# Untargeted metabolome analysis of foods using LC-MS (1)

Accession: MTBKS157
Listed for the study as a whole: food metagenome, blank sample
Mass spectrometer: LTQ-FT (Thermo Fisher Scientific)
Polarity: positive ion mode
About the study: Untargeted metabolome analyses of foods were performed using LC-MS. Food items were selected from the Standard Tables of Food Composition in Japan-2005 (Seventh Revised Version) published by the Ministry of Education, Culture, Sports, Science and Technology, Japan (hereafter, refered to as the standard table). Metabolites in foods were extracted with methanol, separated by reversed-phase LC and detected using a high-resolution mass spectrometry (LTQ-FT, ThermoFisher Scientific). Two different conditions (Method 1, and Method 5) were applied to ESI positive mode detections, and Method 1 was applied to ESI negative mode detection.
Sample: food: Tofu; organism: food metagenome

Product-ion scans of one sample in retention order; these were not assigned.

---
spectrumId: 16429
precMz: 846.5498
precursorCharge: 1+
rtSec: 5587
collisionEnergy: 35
moz: [451.3636, 551.5417, 552.5273, 606.2776, 618.7492, 646.5690, 706.6124, 712.4247, 716.3644, 728.2825, 728.9336, 746.3189, 766.8373, 787.5987, 800.4189, 810.1553, 810.7686, 828.6442]
intensity: [6, 7, 5, 2, 2, 27, 3, 4, 2, 24, 9, 100, 4, 6, 4, 16, 16, 40]

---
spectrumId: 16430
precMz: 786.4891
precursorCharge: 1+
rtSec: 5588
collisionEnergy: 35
moz: [351.4222, 407.1165, 504.8215, 531.5502, 564.1181, 577.4089, 596.5866, 627.2688, 629.3911, 632.4252, 647.3705, 652.6165, 654.7216, 669.4623, 670.6137, 672.3701, 694.5911, 725.4233, 734.6493, 752.5752, 770.4302, 771.1373]
intensity: [25, 8, 8, 4, 8, 5, 6, 8, 6, 5, 19, 11, 4, 10, 16, 30, 6, 6, 18, 40, 100, 6]

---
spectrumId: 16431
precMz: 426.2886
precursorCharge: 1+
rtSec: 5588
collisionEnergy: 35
moz: [126.8860, 207.1362, 211.0799, 221.2584, 227.1010, 227.8033, 280.2472, 281.2451, 295.0863, 299.1840, 348.2169, 354.2686, 357.1832, 366.4110, 370.0690, 372.7746, 378.2118, 380.1169, 389.1238, 394.6589, 408.1765, 409.3708]
intensity: [6, 6, 8, 6, 6, 10, 9, 10, 7, 12, 6, 5, 8, 8, 6, 11, 12, 12, 13, 27, 100, 7]

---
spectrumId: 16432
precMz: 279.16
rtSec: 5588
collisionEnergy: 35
moz: [94.8801, 97.0049, 109.0447, 123.1275, 135.1187, 136.9475, 145.1467, 147.1682, 148.9363, 155.0235, 163.1517, 166.8921, 169.0663, 203.1652, 209.2673, 221.1177, 222.9177, 235.1683, 237.1545, 251.2056, 258.1422, 261.2405]
intensity: [9, 5, 4, 4, 6, 4, 8, 4, 70, 19, 6, 13, 11, 8, 7, 70, 13, 5, 13, 4, 4, 100]

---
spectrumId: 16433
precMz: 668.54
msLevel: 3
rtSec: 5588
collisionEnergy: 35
moz: [237.7861, 303.3254, 318.2881, 351.1647, 374.4224, 392.1588, 537.6922, 570.4001, 588.2546, 589.0792, 650.6625]
intensity: [20, 12, 51, 23, 88, 56, 20, 100, 8, 52, 57]

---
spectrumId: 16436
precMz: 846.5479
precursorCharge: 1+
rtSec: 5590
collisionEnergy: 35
moz: [361.2398, 463.3046, 535.4159, 545.3633, 566.5788, 606.2803, 623.3842, 632.3088, 646.4544, 673.8032, 674.5615, 688.3249, 706.3875, 728.4440, 732.6087, 735.1356, 746.4680, 768.7815, 800.4128, 810.2874, 811.4602, 828.4814]
intensity: [6, 4, 3, 3, 4, 16, 5, 5, 87, 5, 10, 8, 11, 44, 16, 4, 100, 3, 4, 21, 7, 60]

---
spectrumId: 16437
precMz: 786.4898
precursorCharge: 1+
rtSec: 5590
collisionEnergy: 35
moz: [351.2346, 505.5787, 545.4896, 609.4046, 627.4363, 628.3525, 645.5690, 654.4581, 668.4414, 725.3832, 750.5782, 767.8035, 768.4987]
intensity: [3, 6, 7, 6, 24, 5, 8, 3, 100, 10, 26, 3, 74]

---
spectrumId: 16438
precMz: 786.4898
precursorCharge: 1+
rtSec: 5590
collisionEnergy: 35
moz: [311.0934, 491.2342, 531.4862, 546.5460, 603.5349, 611.6755, 629.4628, 632.0079, 646.6824, 647.6879, 654.4886, 669.4138, 670.6363, 672.3137, 684.8603, 694.5776, 726.0968, 734.5662, 741.7043, 751.8945, 752.6256, 770.3483]
intensity: [3, 2, 3, 4, 7, 11, 13, 12, 5, 6, 41, 12, 13, 21, 2, 4, 3, 12, 3, 27, 38, 100]

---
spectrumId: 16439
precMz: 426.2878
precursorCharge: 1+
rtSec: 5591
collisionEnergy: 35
moz: [142.8794, 183.2349, 238.1406, 245.2959, 281.2910, 298.2451, 319.9886, 328.3981, 336.2912, 349.2160, 373.3402, 377.0285, 377.9134, 381.9299, 385.1336, 390.3136, 407.4925, 408.2371, 409.3669]
intensity: [9, 10, 5, 9, 76, 45, 15, 19, 5, 10, 59, 7, 35, 8, 22, 37, 26, 100, 34]

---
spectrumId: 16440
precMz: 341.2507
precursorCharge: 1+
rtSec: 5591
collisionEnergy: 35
moz: [135.0380, 143.0047, 156.9950, 159.1031, 169.0609, 173.0539, 210.9674, 305.1547, 323.2324]
intensity: [3, 7, 2, 3, 3, 8, 5, 5, 100]

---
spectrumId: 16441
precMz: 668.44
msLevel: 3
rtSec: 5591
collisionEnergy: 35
moz: [238.2815, 294.1388, 300.1909, 318.2972, 320.3843, 336.2245, 350.8186, 374.3089, 392.4215, 527.5591, 570.6061, 588.6199, 650.5436]
intensity: [7, 3, 6, 20, 6, 17, 12, 50, 77, 7, 100, 27, 5]

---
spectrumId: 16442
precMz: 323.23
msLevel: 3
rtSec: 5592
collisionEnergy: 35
moz: [124.9296, 143.0729, 147.0281, 150.7708, 157.0021, 164.8043, 169.1130, 177.1491, 179.1740, 183.1473, 189.3623, 206.8252, 225.3697, 245.4318, 247.2277, 251.2997, 253.1084, 279.2156, 287.4625, 305.2596, 306.3893, 313.2532]
intensity: [4, 7, 2, 5, 9, 7, 37, 11, 3, 28, 3, 10, 8, 10, 24, 2, 7, 3, 5, 100, 9, 6]

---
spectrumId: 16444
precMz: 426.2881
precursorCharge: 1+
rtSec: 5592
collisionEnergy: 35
moz: [129.0742, 138.8200, 168.9206, 187.2177, 190.9944, 202.1157, 212.9766, 228.9358, 242.2433, 260.1047, 281.2646, 284.2771, 307.3768, 314.1534, 320.8917, 339.2291, 356.2278, 357.2565, 383.9699, 407.4799, 408.2788, 409.0983]
intensity: [19, 29, 8, 5, 3, 9, 10, 18, 10, 7, 30, 13, 17, 5, 9, 11, 5, 5, 10, 17, 100, 51]

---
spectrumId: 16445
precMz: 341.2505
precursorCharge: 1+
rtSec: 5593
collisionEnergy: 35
moz: [139.1585, 161.0939, 169.0023, 173.0233, 183.0648, 200.9281, 210.9657, 279.1401, 295.3262, 305.0847, 323.3610]
intensity: [2, 2, 2, 3, 4, 3, 3, 5, 4, 12, 100]

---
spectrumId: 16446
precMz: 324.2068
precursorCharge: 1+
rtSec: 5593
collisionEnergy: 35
moz: [212.1362, 268.2088]
intensity: [3, 100]

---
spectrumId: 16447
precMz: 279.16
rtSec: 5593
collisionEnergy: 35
moz: [94.9522, 97.1078, 109.0533, 121.0355, 133.0030, 135.0695, 148.9583, 151.0270, 154.9215, 167.1078, 169.0322, 193.0607, 203.1676, 221.1566, 222.9888, 233.2835, 234.9726, 237.0721, 243.2294, 261.1642, 262.9469, 270.1142]
intensity: [25, 6, 9, 3, 5, 5, 52, 4, 26, 9, 13, 4, 9, 64, 9, 4, 5, 10, 17, 100, 4, 4]

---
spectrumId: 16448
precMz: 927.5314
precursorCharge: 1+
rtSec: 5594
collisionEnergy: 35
moz: [485.1958, 549.5114, 594.5279, 629.3589, 701.8655, 797.5843, 799.2527, 859.4339, 870.0916]
intensity: [88, 62, 28, 100, 70, 33, 30, 31, 95]

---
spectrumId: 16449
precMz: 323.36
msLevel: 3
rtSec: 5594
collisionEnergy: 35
moz: [116.7860, 130.9468, 136.6685, 152.6315, 154.8142, 167.0106, 168.9852, 170.8464, 178.0175, 183.0353, 195.0552, 196.8982, 207.2968, 211.3375, 217.1089, 247.3571, 253.4119, 264.4260, 281.3827, 287.3871, 295.2185, 305.2016]
intensity: [8, 6, 6, 5, 19, 12, 50, 6, 11, 90, 15, 11, 6, 5, 6, 56, 7, 7, 6, 25, 8, 100]

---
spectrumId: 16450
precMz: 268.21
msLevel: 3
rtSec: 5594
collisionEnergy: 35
moz: [184.1211, 212.0844, 252.2581]
intensity: [2, 100, 5]

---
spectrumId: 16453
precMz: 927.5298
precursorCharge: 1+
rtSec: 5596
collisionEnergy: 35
moz: [425.3883, 509.4019, 523.2939, 583.7006, 595.5988, 690.5579, 700.1661, 719.4635, 821.2004, 866.1263, 867.8559, 908.7366]
intensity: [41, 20, 100, 78, 39, 67, 91, 48, 76, 43, 43, 25]

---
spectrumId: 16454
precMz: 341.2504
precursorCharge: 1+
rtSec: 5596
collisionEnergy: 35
moz: [108.9415, 142.9639, 169.0374, 173.0461, 196.2432, 197.2066, 201.1212, 210.9574, 229.1393, 253.2347, 295.1946, 323.3532]
intensity: [3, 5, 9, 6, 5, 2, 4, 3, 4, 2, 2, 100]

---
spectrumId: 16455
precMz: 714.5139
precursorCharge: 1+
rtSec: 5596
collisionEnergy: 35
moz: [255.2051, 353.2620, 389.4684, 485.8152, 486.4893, 505.6586, 525.3409, 535.3908, 555.3106, 624.3174, 628.9861, 640.4070, 655.4706, 661.6406, 665.3480, 667.7758, 669.3932, 685.8216, 692.9927, 695.4731, 696.3441, 697.4933]
intensity: [27, 52, 46, 54, 72, 48, 24, 61, 54, 64, 47, 44, 46, 32, 72, 38, 23, 29, 20, 65, 100, 40]

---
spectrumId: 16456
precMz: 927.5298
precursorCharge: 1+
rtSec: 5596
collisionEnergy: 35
moz: [400.2708, 426.5732, 878.8776]
intensity: [67, 54, 100]

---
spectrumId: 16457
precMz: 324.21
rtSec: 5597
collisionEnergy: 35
moz: [268.2300]
intensity: [100]

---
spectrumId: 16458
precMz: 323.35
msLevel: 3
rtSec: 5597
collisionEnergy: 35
moz: [106.9702, 115.1216, 131.2111, 155.0483, 156.9390, 163.1301, 168.9631, 171.1494, 179.1985, 183.0631, 185.0444, 197.1057, 241.2837, 245.2944, 247.4717, 249.9724, 267.0953, 275.3155, 293.3747, 295.0416, 303.4480, 305.2662]
intensity: [9, 7, 12, 30, 24, 20, 26, 19, 8, 29, 16, 23, 7, 45, 25, 10, 10, 7, 7, 34, 9, 100]

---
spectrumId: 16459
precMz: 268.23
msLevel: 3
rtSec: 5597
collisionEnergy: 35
moz: [196.1221, 212.0944, 252.2296]
intensity: [3, 100, 7]

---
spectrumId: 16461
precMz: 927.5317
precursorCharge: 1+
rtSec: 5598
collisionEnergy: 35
moz: [599.5325, 684.3224, 688.1377, 908.7498, 909.6080]
intensity: [51, 31, 37, 100, 92]

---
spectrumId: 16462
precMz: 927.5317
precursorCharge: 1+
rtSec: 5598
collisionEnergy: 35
moz: [261.0008, 426.1781, 495.1750, 531.1818, 536.4580, 622.2487, 638.5707, 662.1531, 668.9993, 745.2126, 797.4922, 829.4337, 831.3632, 866.4753, 892.2541]
intensity: [42, 42, 82, 38, 16, 80, 30, 34, 39, 43, 91, 18, 71, 28, 100]

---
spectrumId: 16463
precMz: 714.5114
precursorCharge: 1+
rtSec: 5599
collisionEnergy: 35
moz: [229.1563, 256.9010, 308.3300, 335.3300, 349.2943, 375.2930, 441.0013, 445.7366, 459.4921, 472.3259, 542.4307, 553.4663, 617.6882, 625.1971, 628.5306, 629.4915, 650.5463, 655.6240, 679.4394, 682.7629, 696.1509, 697.3481]
intensity: [22, 24, 31, 35, 20, 17, 23, 40, 99, 18, 37, 28, 52, 24, 66, 28, 57, 41, 67, 67, 24, 100]

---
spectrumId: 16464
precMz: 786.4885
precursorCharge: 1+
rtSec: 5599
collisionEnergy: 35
moz: [303.0544, 493.5698, 501.2214, 504.3986, 602.4637, 610.6324, 627.5854, 628.6343, 631.5031, 651.5353, 668.4710, 669.4397, 683.4075, 687.5717, 724.8983, 726.1118, 741.9438, 750.3394, 750.9495, 751.6990, 768.6011, 769.4921]
intensity: [5, 6, 17, 5, 9, 19, 12, 53, 6, 8, 35, 100, 10, 7, 5, 7, 9, 7, 7, 16, 53, 65]

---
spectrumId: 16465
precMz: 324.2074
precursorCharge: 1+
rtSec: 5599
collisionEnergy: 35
moz: [268.1129]
intensity: [100]

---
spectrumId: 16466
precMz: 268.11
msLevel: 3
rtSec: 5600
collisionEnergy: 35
moz: [95.7771, 212.1140, 251.9629]
intensity: [6, 100, 6]

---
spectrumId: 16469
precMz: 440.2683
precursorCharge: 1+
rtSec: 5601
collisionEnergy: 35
moz: [133.0961, 175.0862, 219.1202, 269.1846, 277.2851, 281.2201, 295.2843, 312.9494, 323.1607, 331.4017, 354.9037, 356.3296, 364.9595, 373.1682, 386.8653, 394.2628, 399.1861, 404.3745, 406.1724, 409.3659, 422.0554, 423.2415]
intensity: [7, 12, 9, 8, 12, 7, 13, 5, 7, 6, 5, 10, 9, 9, 7, 11, 8, 9, 6, 6, 100, 18]

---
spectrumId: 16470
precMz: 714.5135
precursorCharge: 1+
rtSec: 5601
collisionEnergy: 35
moz: [407.4194, 459.1567, 502.5110, 521.4829, 523.3900, 546.7686, 555.2930, 571.8093, 573.6427, 575.2158, 577.0133, 592.7237, 629.4212, 643.6863, 646.6984, 647.5913, 650.4576, 654.5145, 661.7610, 678.4700, 679.2852, 696.5873]
intensity: [27, 25, 54, 26, 44, 49, 34, 47, 29, 49, 26, 31, 32, 30, 30, 24, 45, 69, 61, 57, 100, 43]

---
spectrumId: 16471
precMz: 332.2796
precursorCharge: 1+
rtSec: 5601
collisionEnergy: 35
moz: [106.9045, 109.0155, 136.0915, 153.0714, 154.9189, 163.1396, 165.0321, 185.1569, 197.1539, 201.1096, 237.1979, 239.1769, 241.2767, 256.1487, 260.9754, 266.9366, 279.2780, 283.1922, 297.0971, 301.2116, 314.2015, 315.0032]
intensity: [9, 7, 20, 12, 9, 16, 13, 18, 17, 7, 7, 24, 21, 11, 9, 9, 72, 18, 20, 8, 100, 54]

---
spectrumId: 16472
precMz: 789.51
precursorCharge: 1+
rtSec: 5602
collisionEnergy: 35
moz: [492.3939, 572.3873, 587.5552, 604.7855, 612.6223, 615.6642, 629.9620, 632.5704, 648.3658, 654.5255, 655.5565, 671.5065, 673.2730, 694.5969, 695.9458, 712.7255, 734.9243, 735.6899, 753.1646, 753.8582, 770.3183, 771.3428]
intensity: [13, 7, 6, 10, 14, 10, 14, 21, 8, 11, 38, 9, 29, 6, 6, 6, 8, 10, 86, 5, 7, 100]

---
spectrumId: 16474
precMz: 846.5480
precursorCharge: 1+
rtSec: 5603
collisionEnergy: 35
moz: [323.1510, 361.1269, 452.1538, 552.4859, 554.1420, 606.5303, 607.5140, 633.0752, 646.3714, 647.5466, 706.5752, 710.6763, 711.5025, 728.4351, 729.4911, 745.9624, 746.5903, 747.5390, 802.4156, 811.3903, 828.6036, 829.5817]
intensity: [4, 11, 9, 5, 7, 17, 6, 6, 47, 53, 4, 5, 4, 24, 54, 8, 91, 100, 6, 6, 67, 77]

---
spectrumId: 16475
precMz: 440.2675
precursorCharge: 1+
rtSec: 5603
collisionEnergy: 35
moz: [147.1210, 177.1452, 183.1175, 190.9956, 215.1253, 248.9802, 259.0659, 277.1903, 299.3391, 311.2622, 345.9044, 353.2005, 369.2597, 387.2351, 391.1242, 394.8281, 404.9236, 406.1036, 409.4009, 412.8199, 421.4484, 422.3285]
intensity: [8, 6, 11, 12, 9, 6, 19, 23, 10, 7, 7, 19, 6, 11, 7, 9, 11, 6, 18, 12, 38, 100]

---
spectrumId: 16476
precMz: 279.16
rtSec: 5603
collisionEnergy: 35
moz: [133.1342, 141.0063, 149.0243, 152.8458, 179.2243, 204.8535, 221.2413, 237.0567, 243.1614, 261.1870]
intensity: [2, 2, 8, 2, 2, 100, 13, 4, 6, 20]

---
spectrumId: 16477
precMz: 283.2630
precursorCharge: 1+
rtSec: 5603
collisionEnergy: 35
moz: [95.0308, 100.9694, 106.9442, 109.0639, 114.9230, 121.0462, 135.0144, 137.1836, 139.1591, 149.1281, 150.9580, 164.9247, 171.0309, 177.0620, 207.1089, 219.1132, 221.2030, 225.0527, 226.9919, 242.1124, 247.2441, 265.2361]
intensity: [5, 4, 3, 4, 3, 3, 6, 3, 5, 7, 4, 3, 3, 5, 3, 5, 3, 19, 17, 4, 60, 100]

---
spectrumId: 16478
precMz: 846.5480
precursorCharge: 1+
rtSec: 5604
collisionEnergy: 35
moz: [375.1671, 445.0232, 568.4433, 606.1251, 607.8054, 612.0710, 639.2957, 648.6535, 672.4160, 689.4017, 690.4257, 727.1484, 728.3693, 730.5458, 747.2094, 747.8978, 748.5914, 789.1705, 794.3969, 812.6192, 830.5390, 831.4788]
intensity: [9, 6, 6, 6, 6, 6, 7, 16, 21, 12, 57, 12, 11, 11, 13, 14, 20, 15, 20, 57, 100, 50]

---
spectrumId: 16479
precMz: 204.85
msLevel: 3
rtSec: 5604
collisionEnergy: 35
moz: [148.9934]
intensity: [100]

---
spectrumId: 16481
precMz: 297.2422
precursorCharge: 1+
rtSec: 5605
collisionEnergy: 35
moz: [138.8890, 197.0647, 239.1914, 261.3146, 279.1759]
intensity: [2, 3, 7, 3, 100]

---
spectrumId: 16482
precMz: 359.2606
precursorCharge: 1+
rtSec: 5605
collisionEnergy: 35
moz: [121.0195, 241.1892, 247.2143, 251.2896, 265.3168, 279.2981, 315.3315, 341.3385]
intensity: [6, 2, 5, 25, 11, 3, 2, 100]

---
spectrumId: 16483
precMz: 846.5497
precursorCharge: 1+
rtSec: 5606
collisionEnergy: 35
moz: [587.5208, 606.4132, 607.2510, 608.5098, 639.5004, 646.4697, 647.4271, 688.4101, 689.6006, 706.4883, 711.3126, 728.5427, 729.4844, 745.9211, 746.5271, 747.4763, 775.6211, 810.4645, 811.4436, 812.1951, 828.7192, 829.5805]
intensity: [5, 26, 4, 5, 5, 84, 59, 7, 7, 11, 8, 29, 14, 8, 100, 95, 5, 5, 14, 8, 44, 19]

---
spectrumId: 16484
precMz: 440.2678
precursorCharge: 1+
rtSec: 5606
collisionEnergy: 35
moz: [132.9842, 134.8287, 174.9860, 213.2071, 214.9356, 241.1572, 263.0241, 267.0475, 322.0524, 328.1560, 356.9835, 381.1727, 386.7126, 391.0735, 395.6861, 397.3604, 403.4361, 406.3077, 421.8940, 422.8262, 423.6927, 425.4950]
intensity: [6, 5, 5, 5, 4, 9, 4, 6, 5, 5, 7, 8, 7, 17, 8, 5, 8, 7, 100, 16, 7, 6]

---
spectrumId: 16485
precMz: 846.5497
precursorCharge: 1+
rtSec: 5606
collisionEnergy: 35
moz: [335.1858, 499.4117, 526.4337, 567.3099, 608.2361, 646.4677, 647.3486, 648.5386, 672.5060, 690.5408, 703.4553, 711.2017, 729.6301, 730.6099, 746.2579, 747.3741, 748.3312, 794.4414, 812.3993, 813.4858, 830.4301, 831.4395]
intensity: [4, 4, 5, 4, 5, 9, 20, 9, 4, 53, 4, 4, 5, 21, 6, 27, 19, 7, 28, 4, 100, 82]

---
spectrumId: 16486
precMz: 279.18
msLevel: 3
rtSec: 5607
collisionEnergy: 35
moz: [96.9005, 105.0987, 108.9869, 111.0445, 141.0879, 147.2035, 161.1418, 163.1822, 165.0259, 166.9897, 168.9273, 182.9779, 191.0906, 203.2416, 208.8745, 221.2314, 233.1964, 235.2265, 237.1164, 243.1657, 251.3929, 261.2714]
intensity: [11, 6, 12, 5, 5, 15, 9, 9, 19, 10, 17, 24, 5, 22, 5, 54, 17, 8, 20, 37, 10, 100]

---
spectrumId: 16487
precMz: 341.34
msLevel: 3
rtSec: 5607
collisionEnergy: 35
moz: [120.9308, 123.2067, 134.9715, 149.1584, 157.1296, 159.1162, 161.0380, 170.9406, 177.1198, 186.9326, 189.1028, 207.6164, 227.2116, 228.9634, 232.7107, 233.3198, 243.5228, 251.4620, 258.8868, 283.1559, 297.0388, 323.2819]
intensity: [37, 15, 29, 37, 10, 45, 20, 18, 16, 56, 34, 24, 18, 14, 31, 72, 17, 100, 15, 17, 10, 45]

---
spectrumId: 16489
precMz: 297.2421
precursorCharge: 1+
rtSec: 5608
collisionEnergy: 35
moz: [197.0830, 239.1404, 261.1421, 279.1549]
intensity: [3, 10, 4, 100]

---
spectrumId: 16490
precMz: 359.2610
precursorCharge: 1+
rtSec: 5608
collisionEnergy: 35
moz: [233.1552, 247.2515, 251.2720, 265.2729, 341.2076]
intensity: [3, 8, 29, 12, 100]

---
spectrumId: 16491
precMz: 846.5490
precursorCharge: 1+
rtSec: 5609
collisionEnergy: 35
moz: [467.2229, 516.5592, 535.6021, 551.2878, 587.6988, 606.5296, 607.4289, 646.4016, 647.4537, 688.9001, 701.4345, 728.2092, 729.6174, 733.6248, 746.5246, 747.3809, 811.2627, 828.7459, 829.4914, 830.1035]
intensity: [15, 12, 4, 6, 8, 24, 22, 54, 7, 28, 15, 21, 25, 15, 75, 100, 6, 41, 22, 5]

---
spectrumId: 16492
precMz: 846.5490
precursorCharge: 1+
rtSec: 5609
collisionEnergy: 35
moz: [355.0534, 422.7365, 483.5598, 534.7329, 607.0308, 628.5600, 647.3380, 648.4921, 689.3490, 690.4656, 730.6191, 733.4219, 746.9641, 747.7783, 748.6548, 750.8201, 787.2488, 812.3592, 813.0300, 830.6264, 831.5637]
intensity: [8, 10, 4, 6, 10, 11, 3, 5, 14, 84, 23, 7, 23, 27, 19, 10, 19, 16, 8, 100, 36]

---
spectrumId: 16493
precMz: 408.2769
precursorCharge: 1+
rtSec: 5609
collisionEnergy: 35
moz: [132.8969, 134.9677, 159.1013, 163.0306, 171.2147, 192.9796, 197.2345, 203.1178, 242.9503, 248.9083, 263.2968, 268.2657, 286.9485, 306.2932, 317.1126, 318.9086, 325.8301, 343.2409, 358.7627, 367.2057, 372.2229, 373.1902]
intensity: [22, 28, 17, 29, 29, 20, 20, 17, 15, 17, 19, 31, 15, 23, 17, 35, 23, 27, 100, 61, 24, 42]

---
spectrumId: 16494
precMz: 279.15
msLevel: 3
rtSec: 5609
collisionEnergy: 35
moz: [95.0186, 96.9348, 99.0036, 108.9715, 133.0365, 139.0017, 147.0248, 154.8723, 163.1332, 165.1117, 169.1221, 173.1074, 183.0297, 191.2300, 203.1142, 205.2588, 209.1949, 219.3117, 221.0806, 237.2479, 243.2587, 261.3075]
intensity: [10, 12, 6, 6, 7, 6, 9, 6, 11, 21, 20, 9, 39, 7, 16, 7, 9, 7, 71, 23, 53, 100]

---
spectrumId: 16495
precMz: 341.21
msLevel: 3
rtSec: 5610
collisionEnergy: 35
moz: [109.1052, 121.1888, 135.0838, 144.9123, 149.0460, 159.0014, 163.2142, 165.0883, 172.9777, 176.7475, 185.0659, 186.9679, 203.1443, 233.1492, 235.5782, 247.4091, 251.3132, 259.1577, 285.2707, 297.4906, 323.3054, 326.3190]
intensity: [7, 17, 24, 19, 7, 5, 6, 4, 17, 10, 5, 7, 5, 54, 10, 7, 100, 4, 4, 10, 51, 5]

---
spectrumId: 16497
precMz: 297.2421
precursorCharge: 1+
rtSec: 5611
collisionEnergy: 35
moz: [139.0039, 197.1641, 239.2403, 261.1271, 279.1450]
intensity: [3, 3, 6, 3, 100]

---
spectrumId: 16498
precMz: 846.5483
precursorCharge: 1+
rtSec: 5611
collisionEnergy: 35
moz: [606.4892, 646.3369, 688.6557, 706.3071, 710.5192, 721.6768, 728.4764, 746.5843, 810.1197, 810.8275, 828.5392, 842.4562]
intensity: [34, 53, 3, 4, 14, 3, 23, 100, 39, 5, 51, 15]

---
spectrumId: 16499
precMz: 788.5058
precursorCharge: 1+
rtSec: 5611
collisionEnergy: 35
moz: [491.4210, 521.1819, 603.3668, 611.6006, 614.5676, 629.4549, 632.4077, 646.6340, 647.5301, 652.4610, 654.5111, 668.3628, 669.4687, 670.5322, 672.3925, 694.5377, 734.6573, 751.7947, 752.4601, 769.5629, 770.4582, 771.3373]
intensity: [5, 4, 4, 20, 22, 21, 33, 5, 5, 4, 21, 4, 10, 19, 16, 7, 5, 15, 73, 8, 100, 4]

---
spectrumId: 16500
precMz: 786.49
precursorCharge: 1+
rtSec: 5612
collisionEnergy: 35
moz: [381.3975, 505.3381, 545.3763, 609.3062, 627.4233, 628.4011, 645.4401, 668.4685, 707.2616, 725.3914, 742.8072, 750.5388, 768.3947, 769.1119]
intensity: [2, 3, 10, 7, 16, 4, 13, 100, 2, 16, 2, 44, 94, 4]

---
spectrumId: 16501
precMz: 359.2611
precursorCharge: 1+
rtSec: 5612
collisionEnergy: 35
moz: [233.2349, 247.2693, 251.2741, 265.2736, 315.3398, 323.3805, 341.2552]
intensity: [3, 6, 28, 12, 6, 2, 100]

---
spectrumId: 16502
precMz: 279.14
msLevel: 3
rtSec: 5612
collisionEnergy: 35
moz: [108.9847, 119.1934, 132.8611, 134.9398, 137.0336, 151.0331, 163.1344, 165.0883, 169.1202, 173.0652, 181.2568, 183.0974, 187.3641, 203.0938, 209.2242, 218.9299, 221.3214, 233.1602, 237.3206, 243.2451, 251.0010, 261.2360]
intensity: [4, 5, 6, 4, 5, 5, 10, 8, 12, 5, 7, 6, 5, 12, 9, 4, 37, 5, 14, 28, 5, 100]

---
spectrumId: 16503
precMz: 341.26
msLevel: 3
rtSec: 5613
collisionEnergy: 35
moz: [97.2822, 107.0855, 121.0276, 135.0782, 146.9830, 148.9933, 158.7618, 160.9914, 163.0154, 173.0188, 187.0316, 200.8829, 231.2826, 233.1044, 247.5110, 251.3652, 305.4003, 310.9791, 315.4492, 323.3257]
intensity: [25, 10, 29, 29, 19, 19, 16, 11, 10, 36, 20, 9, 23, 83, 23, 74, 14, 11, 6, 100]
